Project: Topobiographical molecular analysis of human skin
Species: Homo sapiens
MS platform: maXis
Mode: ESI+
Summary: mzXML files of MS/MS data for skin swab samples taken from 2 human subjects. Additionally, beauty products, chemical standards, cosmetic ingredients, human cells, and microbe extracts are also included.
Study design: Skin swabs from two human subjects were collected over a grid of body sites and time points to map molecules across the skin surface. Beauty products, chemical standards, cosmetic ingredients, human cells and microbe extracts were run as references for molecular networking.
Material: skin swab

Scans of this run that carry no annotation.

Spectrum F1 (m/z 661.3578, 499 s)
• 91.0560  281
• 142.9398  374
• 194.9895  281
• 243.1287  405
• 265.1020  593
• 273.1755  333
• 317.2405  281
• 367.2433  364
• 405.3025  353
• 541.4064  3171
• 542.4092  811
• 543.4135  322
• 557.3940  353
• 581.4040  530
• 653.4661  291
• 659.4501  343
• 659.5159  322
• 661.3564  10000

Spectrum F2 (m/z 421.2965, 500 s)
• 100.0708  348
• 105.0337  1998
• 107.0407  393
• 107.0867  370
• 128.0832  326
• 149.0601  9819
• 150.0603  1718
• 159.1145  303
• 205.1190  427
• 254.7131  404
• 255.2318  10000
• 256.2321  2087
• 407.3747  370
• 419.3128  7544

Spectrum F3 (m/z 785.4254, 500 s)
• 365.1342  10000
• 366.1379  2708
• 367.1409  819
• 443.2755  3528
• 444.2774  2720
• 445.2754  432
• 507.4242  375
• 586.5173  319
• 686.5352  489
• 686.5546  341
• 687.5397  660
• 691.4962  1752
• 692.4894  603

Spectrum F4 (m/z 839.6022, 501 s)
• 105.0403  413
• 127.0816  333
• 199.1291  346
• 269.7130  320
• 270.2227  373
• 287.8106  333
• 414.8213  333
• 419.3127  10000
• 420.3165  3049
• 421.3206  439
• 431.3141  426
• 441.1577  359
• 443.2789  7109
• 444.2793  2610
• 445.2871  386
• 447.2921  333
• 717.5017  519
• 837.4559  692

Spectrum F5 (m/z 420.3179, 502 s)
• 95.9257  643
• 97.0683  740
• 97.0958  643
• 130.0804  675
• 145.1024  643
• 157.1062  675
• 171.1400  836
• 175.1446  707
• 182.1553  933
• 183.2034  675
• 255.2356  1158
• 377.3210  772
• 389.7742  675
• 390.3515  804
• 403.3436  675
• 417.2990  1319
• 418.3669  1094
• 420.3177  10000

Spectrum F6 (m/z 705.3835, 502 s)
• 107.0078  611
• 135.0805  611
• 149.0547  560
• 221.0870  560
• 283.1070  1272
• 293.2061  560
• 301.1930  585
• 309.1251  585
• 311.1924  560
• 322.1541  662
• 336.2270  636
• 365.1357  3613
• 366.1406  916
• 548.4302  764
• 585.4350  2264
• 586.4311  1755
• 703.4853  1119
• 705.3828  10000

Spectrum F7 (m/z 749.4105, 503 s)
• 173.1568  1842
• 185.1385  789
• 269.2454  1754
• 269.7259  789
• 316.9962  818
• 337.1016  906
• 347.2984  818
• 407.3144  877
• 408.3211  1024
• 433.1379  789
• 503.3564  789
• 629.4643  4707
• 630.4591  2018
• 648.4668  1140
• 649.4681  1140
• 743.5424  1053
• 747.5627  994
• 749.4077  10000

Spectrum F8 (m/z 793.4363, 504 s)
• 107.9705  505
• 129.0527  505
• 287.1531  505
• 309.1227  923
• 318.7795  571
• 408.3827  1055
• 469.3160  659
• 477.3581  527
• 481.2891  527
• 574.3973  527
• 673.4847  2681
• 674.5045  1077
• 691.5075  527
• 692.5074  1033
• 692.5790  549
• 693.5076  527
• 791.5338  835
• 793.4359  10000

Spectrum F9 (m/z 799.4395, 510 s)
• 137.0985  428
• 163.0754  336
• 242.0446  336
• 269.2397  443
• 271.2271  351
• 365.1365  10000
• 366.0774  351
• 366.1401  3435
• 367.3340  336
• 407.3027  657
• 457.2923  5815
• 458.2957  1786
• 459.2959  397
• 462.2868  336
• 487.3149  397
• 500.4121  367
• 587.4089  351
• 738.5996  351

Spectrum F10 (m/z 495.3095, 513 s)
• 144.0766  231
• 163.1523  338
• 165.0880  258
• 177.0894  240
• 184.1277  231
• 193.1227  258
• 203.1731  223
• 240.1427  231
• 269.2437  223
• 331.2233  240
• 345.2561  214
• 373.2712  276
• 417.2994  294
• 449.3876  231
• 461.4152  303
• 480.4217  347
• 493.3105  766
• 495.3082  10000

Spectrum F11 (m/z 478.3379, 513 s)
• 107.0839  929
• 161.1293  1017
• 163.0734  974
• 180.1721  1194
• 211.1518  1194
• 216.8823  1062
• 225.1889  929
• 257.1595  1194
• 319.2698  974
• 371.3082  1017
• 416.2237  1062
• 423.3532  1062
• 425.3398  1017
• 427.2283  1194
• 443.3112  1062
• 459.3630  974
• 475.3360  1637
• 478.3372  10000

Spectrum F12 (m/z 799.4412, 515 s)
• 105.0341  574
• 145.1047  349
• 157.1136  362
• 271.2106  312
• 295.2388  325
• 365.1347  10000
• 366.1363  2559
• 442.2608  325
• 457.1920  337
• 457.2908  4968
• 458.2929  2634
• 459.3009  437
• 752.0131  312

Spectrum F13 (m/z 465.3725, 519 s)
• 114.0943  654
• 127.0748  872
• 149.0591  2155
• 154.1221  726
• 163.0754  944
• 163.1065  605
• 177.1167  654
• 195.1228  1888
• 269.2499  654
• 273.2513  629
• 283.2560  799
• 381.3113  823
• 413.3888  654
• 445.3606  847
• 447.4018  3657
• 448.4083  629
• 463.3440  654
• 465.3681  10000

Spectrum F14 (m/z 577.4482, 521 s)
• 115.1096  988
• 117.0904  1482
• 141.1118  938
• 149.0614  1678
• 173.1528  1407
• 175.1353  963
• 260.2411  1086
• 298.7438  1333
• 439.2820  1013
• 560.5011  1136
• 561.3770  938
• 568.9345  5015
• 569.4282  3433
• 569.9336  1086
• 571.4084  988
• 571.9146  963
• 575.4887  1136
• 577.4432  10000

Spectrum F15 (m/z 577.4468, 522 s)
• 115.1135  1556
• 173.1521  1721
• 227.2007  873
• 233.1747  967
• 269.7210  1132
• 272.2057  1038
• 289.2450  802
• 327.7677  1061
• 365.1502  896
• 568.9318  4929
• 569.4340  3091
• 569.9259  1226
• 570.4435  896
• 571.4082  1769
• 571.9168  1344
• 575.4178  731
• 575.4451  825
• 577.4478  10000

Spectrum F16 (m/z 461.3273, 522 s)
• 105.0322  2930
• 105.0669  857
• 127.0795  857
• 141.0876  786
• 147.1215  1000
• 149.0603  9072
• 149.1299  1000
• 163.0763  1285
• 164.0821  857
• 211.0948  3179
• 212.1009  928
• 281.2464  2393
• 295.2640  10000
• 296.2692  2250
• 298.2672  893
• 311.2961  857
• 361.3945  893
• 459.3423  1536

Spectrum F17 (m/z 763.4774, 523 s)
• 365.1352  9956
• 366.1384  2305
• 421.3290  10000
• 422.3315  2820
• 423.3315  500

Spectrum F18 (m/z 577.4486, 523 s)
• 115.1127  1289
• 117.0898  1245
• 173.1547  1823
• 174.1566  889
• 231.1989  845
• 269.7232  978
• 289.2421  889
• 298.7426  822
• 568.9335  5132
• 569.4350  5645
• 569.9390  2400
• 570.4392  1067
• 571.4030  1934
• 571.9029  2979
• 574.4218  867
• 574.4778  1245
• 575.4322  956
• 577.4458  10000

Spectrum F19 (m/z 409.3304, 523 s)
• 119.0925  831
• 121.1090  1096
• 123.1186  665
• 126.0379  532
• 152.9790  897
• 161.1319  797
• 186.1380  831
• 236.2149  665
• 251.0424  797
• 313.2656  631
• 347.1851  831
• 393.3826  698
• 407.3125  698
• 407.3792  964
• 409.3277  10000

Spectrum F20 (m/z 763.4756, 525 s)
• 117.0937  604
• 124.9500  463
• 164.0755  483
• 175.1300  543
• 199.1319  523
• 211.2068  483
• 217.0727  543
• 227.1956  503
• 269.1288  543
• 362.3018  503
• 365.1362  7183
• 366.1421  3301
• 367.1359  785
• 368.1768  523
• 421.3288  10000
• 422.3326  2354
• 620.4536  483
• 761.4916  845

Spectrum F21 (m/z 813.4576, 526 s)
• 253.2588  315
• 265.1477  350
• 359.9478  350
• 365.1355  10000
• 366.1398  2122
• 367.1365  525
• 409.3307  326
• 471.3082  3333
• 472.3112  1702
• 473.3112  991

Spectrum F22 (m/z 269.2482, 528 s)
• 115.0777  717
• 176.9756  751
• 211.2038  1126
• 223.1971  751
• 233.2263  853
• 253.1860  785
• 267.1519  546
• 267.2141  956
• 269.2485  10000

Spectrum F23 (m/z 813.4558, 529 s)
• 365.1350  10000
• 366.1384  2529
• 367.1399  403
• 471.3061  5107
• 472.3123  2312
• 473.3211  667

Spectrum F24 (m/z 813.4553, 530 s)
• 364.0019  382
• 365.1356  10000
• 366.1385  3723
• 367.1366  547
• 471.3080  4470
• 472.3103  2666
• 473.3036  529
• 811.6680  547

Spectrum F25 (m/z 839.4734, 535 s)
• 365.1347  10000
• 366.1391  2090
• 497.3240  5464
• 498.3279  1608
• 499.3264  398
• 836.6909  381

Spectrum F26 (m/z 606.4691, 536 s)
• 115.1109  572
• 173.1529  1548
• 175.1327  416
• 177.0893  416
• 231.1968  767
• 233.1790  455
• 255.2317  1118
• 283.2668  455
• 327.7602  624
• 356.7865  585
• 371.2367  546
• 405.3346  468
• 597.9503  3562
• 598.4551  2666
• 598.9586  689
• 600.4330  1014
• 600.9333  1157
• 606.4667  10000

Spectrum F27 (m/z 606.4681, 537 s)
• 115.1107  1031
• 117.0919  730
• 173.1534  2983
• 231.1942  905
• 269.7119  524
• 298.7339  762
• 327.7669  825
• 453.3003  460
• 597.9506  3269
• 598.4539  3413
• 598.5837  571
• 598.9627  1301
• 600.4299  936
• 600.4777  476
• 600.9352  603
• 601.4375  952
• 604.4234  508
• 606.4666  10000

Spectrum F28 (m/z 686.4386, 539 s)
• 157.1221  553
• 328.0827  295
• 383.1455  286
• 384.1474  249
• 385.1441  452
• 386.1519  350
• 441.2018  535
• 442.2155  258
• 497.2759  277
• 500.2741  267
• 609.3937  304
• 665.4587  1088
• 666.4618  563
• 667.4567  304
• 683.4777  341
• 683.5402  433
• 684.5414  286
• 686.4380  10000

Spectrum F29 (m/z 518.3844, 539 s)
• 93.0669  901
• 109.0991  648
• 135.1081  760
• 149.0587  1183
• 149.1008  676
• 161.0913  648
• 163.0760  6196
• 164.0787  901
• 233.1156  1719
• 234.1216  760
• 240.2320  760
• 241.2192  760
• 281.0500  704
• 321.2766  10000
• 322.2812  873
• 335.2892  958
• 365.3358  704
• 383.3080  732

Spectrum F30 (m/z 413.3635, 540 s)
• 97.0996  656
• 99.0451  719
• 121.1009  1312
• 135.1168  687
• 139.1455  1094
• 163.1449  687
• 225.2246  781
• 233.2286  1594
• 251.2341  1094
• 270.9355  687
• 281.2482  1219
• 282.2529  875
• 295.2614  10000
• 296.2660  3782
• 353.3834  781
• 410.3419  812
• 411.3136  1000
• 411.3684  1125

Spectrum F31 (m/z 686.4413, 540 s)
• 139.0517  311
• 151.0788  311
• 161.0585  299
• 218.1490  299
• 253.0466  395
• 253.2175  323
• 287.2002  347
• 301.2135  299
• 327.1015  311
• 384.1404  287
• 385.1433  479
• 609.3851  515
• 665.4559  1090
• 666.4550  1101
• 667.4634  335
• 683.4607  407
• 683.5333  371
• 686.4354  10000

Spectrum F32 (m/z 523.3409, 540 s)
• 133.0982  486
• 137.1357  509
• 171.1440  486
• 181.1663  486
• 209.0535  602
• 235.2194  625
• 243.0997  555
• 247.8701  533
• 254.2151  509
• 264.2643  625
• 268.2727  555
• 269.2689  486
• 269.8598  509
• 282.2814  602
• 441.3579  602
• 455.3229  509
• 507.4164  1204
• 523.3362  10000

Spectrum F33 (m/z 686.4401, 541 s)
• 105.0686  285
• 201.1034  297
• 204.1574  320
• 214.1584  285
• 323.2573  297
• 327.0760  404
• 343.9083  368
• 365.1378  332
• 385.1487  415
• 440.2055  380
• 442.1993  297
• 665.4594  664
• 666.4583  925
• 667.4582  332
• 683.5102  391
• 684.4973  356
• 684.6199  320
• 686.4366  10000

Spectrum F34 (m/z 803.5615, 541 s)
• 98.0704  1399
• 112.0862  2537
• 141.1134  10000
• 253.0211  758
• 283.2631  845
• 439.2037  1808
• 485.3236  2041
• 486.3298  962
• 495.2677  2769
• 497.2597  1021
• 551.3246  1108
• 663.4423  1312
• 733.5019  2128
• 734.5157  1545
• 765.3749  845
• 800.6665  991
• 801.6094  1283
• 803.5540  5073

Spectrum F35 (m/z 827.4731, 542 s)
• 119.0835  958
• 131.0936  1125
• 149.0957  875
• 219.1455  917
• 225.1289  1000
• 255.2082  1042
• 255.2333  1208
• 360.8795  917
• 365.1352  10000
• 366.1383  3667
• 467.9394  958
• 485.3225  9541
• 486.3291  1542
• 487.3250  2291
• 685.4225  1500
• 824.6565  1083
• 825.5591  1000
• 825.6727  1333

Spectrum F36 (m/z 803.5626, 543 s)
• 112.0858  3186
• 141.1137  10000
• 142.1143  2407
• 383.1425  1407
• 423.3484  1148
• 439.1997  1926
• 485.3231  1888
• 486.3293  3037
• 495.2699  2333
• 496.2639  1037
• 552.3354  2296
• 707.6569  1037
• 733.5051  2815
• 734.5119  1074
• 800.6699  1371
• 801.5522  1444
• 801.5712  1074
• 803.5560  3777

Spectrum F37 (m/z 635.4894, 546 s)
• 115.1133  548
• 116.1167  742
• 117.0909  645
• 133.0843  452
• 173.1551  828
• 231.1960  731
• 241.2201  570
• 269.7163  462
• 289.2359  387
• 626.9742  1409
• 627.4764  1259
• 627.9804  1108
• 629.4471  817
• 632.5716  591
• 633.4192  419
• 633.4581  850
• 633.5442  419
• 635.4895  10000

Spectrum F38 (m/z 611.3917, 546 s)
• 97.1036  320
• 180.1001  436
• 201.1122  450
• 223.0559  334
• 261.1448  334
• 281.2603  334
• 291.1464  363
• 297.0867  640
• 299.0782  392
• 424.3480  625
• 442.3195  334
• 461.8381  378
• 529.4058  828
• 530.4252  421
• 592.5866  378
• 609.4556  668
• 609.4958  872
• 611.3896  10000

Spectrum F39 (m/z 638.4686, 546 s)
• 117.0923  794
• 173.1534  2128
• 174.1559  837
• 214.1511  752
• 269.7186  610
• 284.2628  766
• 404.2426  553
• 429.2823  681
• 626.9803  1802
• 627.4758  1248
• 627.9854  809
• 629.4545  1064
• 629.9482  752
• 630.4525  582
• 635.4897  8823
• 635.9869  7520
• 636.4967  3843
• 638.4659  10000

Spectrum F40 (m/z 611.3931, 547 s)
• 107.0841  744
• 112.0941  685
• 125.1013  744
• 149.0606  893
• 165.1676  744
• 181.1050  714
• 239.1518  744
• 323.2166  774
• 360.2462  774
• 364.2805  744
• 411.3421  714
• 456.4318  714
• 507.2459  714
• 570.3403  833
• 575.4614  1042
• 608.4523  952
• 609.5145  2590
• 611.3897  10000

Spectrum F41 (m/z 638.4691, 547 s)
• 115.1124  1089
• 117.0910  1113
• 173.1537  1582
• 175.1319  482
• 231.1944  1192
• 298.7367  504
• 327.7583  562
• 357.2767  504
• 369.2639  654
• 626.9738  2076
• 627.4764  1341
• 627.9767  848
• 628.4830  1216
• 629.4551  654
• 635.4916  10000
• 635.9913  6660
• 636.4951  4896
• 638.4694  7887

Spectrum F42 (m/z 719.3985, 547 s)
• 107.9686  394
• 139.1106  427
• 141.1135  509
• 176.1488  427
• 239.0838  690
• 270.7102  394
• 278.9111  443
• 410.3466  443
• 599.4485  4302
• 600.4536  936
• 601.4572  476
• 617.4464  542
• 619.4735  476
• 675.3933  443
• 715.5994  427
• 716.5289  509
• 717.5563  476
• 719.3973  10000

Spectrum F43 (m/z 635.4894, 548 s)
• 115.1133  520
• 117.0918  611
• 173.1544  1312
• 175.1322  460
• 211.0902  437
• 231.1974  528
• 233.1737  430
• 241.2215  468
• 269.7194  536
• 283.2604  641
• 328.2690  430
• 626.9756  1523
• 627.4747  1493
• 627.9808  709
• 629.4453  679
• 629.9416  814
• 632.5856  505
• 635.4879  10000

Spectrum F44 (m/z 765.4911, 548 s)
• 283.2625  599
• 365.1341  10000
• 366.1398  1619
• 367.1402  327
• 423.3422  5444
• 424.3474  2076
• 425.3479  402
• 643.4733  823
• 644.4973  309
• 762.6127  365
• 763.4254  2703

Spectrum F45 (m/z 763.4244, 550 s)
• 109.1017  453
• 128.9219  472
• 211.2473  490
• 239.0799  736
• 283.2578  717
• 310.1306  528
• 331.1878  566
• 365.1392  868
• 423.3454  1170
• 449.3587  1000
• 450.3647  1038
• 643.4751  2869
• 644.4776  1566
• 645.4738  773
• 662.4828  528
• 663.4927  585
• 759.5717  490
• 763.4231  10000

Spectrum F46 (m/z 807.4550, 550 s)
• 94.9893  481
• 128.0766  461
• 153.0233  558
• 205.1962  500
• 246.1766  615
• 270.2195  461
• 283.0239  461
• 283.2664  1558
• 284.2648  769
• 366.1436  519
• 463.3780  500
• 687.5013  2096
• 688.5038  1135
• 689.4940  558
• 706.5122  500
• 707.5192  558
• 804.5375  731
• 807.4492  10000

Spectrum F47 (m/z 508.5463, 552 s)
• 105.0342  1169
• 107.0860  424
• 131.0892  424
• 149.0595  526
• 156.0487  424
• 163.0747  2424
• 164.0764  712
• 165.0882  610
• 256.2560  797
• 257.8200  441
• 284.2949  898
• 285.2994  576
• 309.2777  4712
• 310.2831  864
• 337.0998  779
• 483.8666  441
• 506.3859  526
• 508.5448  10000

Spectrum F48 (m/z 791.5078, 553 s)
• 143.0831  459
• 163.0735  459
• 171.0973  459
• 243.0975  519
• 309.1403  579
• 309.2802  798
• 355.2776  519
• 365.1346  10000
• 366.1404  3035
• 367.1345  1078
• 408.2946  519
• 419.3166  479
• 443.4158  579
• 449.3599  8501
• 450.3646  2115
• 451.3618  1118
• 482.6558  519
• 537.3712  579

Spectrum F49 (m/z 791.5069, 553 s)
• 102.9034  533
• 147.0780  441
• 234.1049  478
• 281.2400  423
• 309.2706  790
• 365.1341  10000
• 366.1421  992
• 367.1387  551
• 424.9997  441
• 449.3623  5220
• 450.3627  2133
• 451.3766  901
• 510.3988  588
• 541.3984  441
• 615.4861  441
• 642.4482  680
• 788.5594  643
• 789.5825  790

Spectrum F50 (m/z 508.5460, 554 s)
• 91.0524  368
• 117.0894  416
• 133.0981  368
• 144.0815  448
• 163.0754  1855
• 164.0799  416
• 209.1141  544
• 245.2291  368
• 256.2634  784
• 268.2652  400
• 284.2924  1376
• 285.2964  384
• 309.2803  1729
• 310.2826  576
• 337.1137  384
• 361.3111  432
• 505.3606  384
• 508.5445  10000

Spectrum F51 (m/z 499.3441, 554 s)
• 142.9952  270
• 153.1266  270
• 163.0736  360
• 165.0871  296
• 183.0313  283
• 193.1919  334
• 193.9305  334
• 244.2213  296
• 251.2594  348
• 264.2679  283
• 266.2887  283
• 269.9679  334
• 283.1845  309
• 365.3418  502
• 483.4164  476
• 496.3833  348
• 497.3282  592
• 499.3383  10000

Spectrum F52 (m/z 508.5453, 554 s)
• 102.0921  605
• 105.0342  765
• 107.9686  463
• 109.1017  569
• 121.1016  409
• 142.9358  409
• 144.1412  445
• 173.1662  427
• 199.1404  534
• 256.2637  2118
• 284.2936  605
• 285.3041  854
• 309.2722  534
• 310.2918  712
• 449.3631  516
• 492.4594  534
• 505.3835  729
• 508.5439  10000

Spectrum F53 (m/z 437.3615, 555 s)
• 151.0961  594
• 162.0190  491
• 177.1133  620
• 195.1116  543
• 208.8353  543
• 265.9806  569
• 293.2641  646
• 312.1615  491
• 345.1824  517
• 391.3482  491
• 396.9876  491
• 417.3810  491
• 419.3356  465
• 419.3738  620
• 422.3530  543
• 434.3682  491
• 435.3186  620
• 437.3597  10000

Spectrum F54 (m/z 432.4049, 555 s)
• 100.0491  396
• 109.0996  377
• 125.0968  584
• 145.1236  414
• 163.1309  377
• 166.0965  377
• 173.1374  452
• 185.1546  565
• 221.1522  414
• 225.2189  452
• 243.2279  471
• 297.2798  10000
• 298.2828  2354
• 309.2874  452
• 352.1738  414
• 365.1462  697
• 415.3766  1770
• 416.3809  396

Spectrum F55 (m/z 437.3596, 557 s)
• 121.1037  714
• 137.0916  625
• 151.1474  625
• 159.1390  655
• 179.1435  625
• 198.1399  655
• 235.2136  774
• 239.1640  565
• 265.9676  565
• 277.2213  565
• 283.2045  744
• 285.2729  625
• 299.2740  744
• 423.3657  655
• 434.4677  625
• 435.1997  625
• 435.3311  1101
• 437.3589  10000

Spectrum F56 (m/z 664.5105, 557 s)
• 115.1096  1538
• 116.1189  612
• 173.1535  1183
• 269.2473  2386
• 270.2549  730
• 313.1968  631
• 496.2651  789
• 551.3244  552
• 655.9993  1637
• 656.5031  1499
• 658.4870  552
• 661.5726  848
• 661.8399  1006
• 662.4537  552
• 662.4956  789
• 662.5910  2939
• 662.9996  730
• 664.5088  10000

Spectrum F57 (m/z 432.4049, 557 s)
• 96.0835  980
• 111.0460  857
• 135.0782  980
• 149.0960  898
• 151.1474  1224
• 163.1349  857
• 165.0875  1796
• 220.1479  939
• 225.2222  898
• 233.1141  939
• 297.2343  857
• 297.2799  10000
• 298.2879  1470
• 311.3061  1021
• 387.3560  980
• 416.3880  2205
• 429.3797  1388
• 430.3761  2000

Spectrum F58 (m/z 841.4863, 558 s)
• 139.1129  350
• 227.2077  366
• 244.1871  366
• 269.2440  366
• 290.1567  350
• 302.2812  414
• 365.1339  10000
• 366.1406  2134
• 367.1418  541
• 499.3372  4968
• 500.3454  2134
• 501.3330  541
• 525.3646  526
• 587.3419  589
• 629.5210  382
• 837.5082  366
• 838.6307  462
• 839.7089  366

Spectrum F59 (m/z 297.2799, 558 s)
• 107.9686  804
• 109.1038  595
• 129.0687  685
• 193.1864  625
• 229.9102  625
• 263.1603  565
• 297.2789  10000

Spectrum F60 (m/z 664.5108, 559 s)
• 115.1115  849
• 117.0910  448
• 118.0898  272
• 173.1538  1107
• 231.1932  516
• 233.1754  482
• 251.1841  278
• 269.2463  972
• 281.2403  285
• 289.2340  360
• 485.3408  374
• 655.9952  740
• 656.4945  1257
• 656.9946  829
• 658.9680  442
• 661.4713  285
• 662.5941  720
• 664.5073  10000
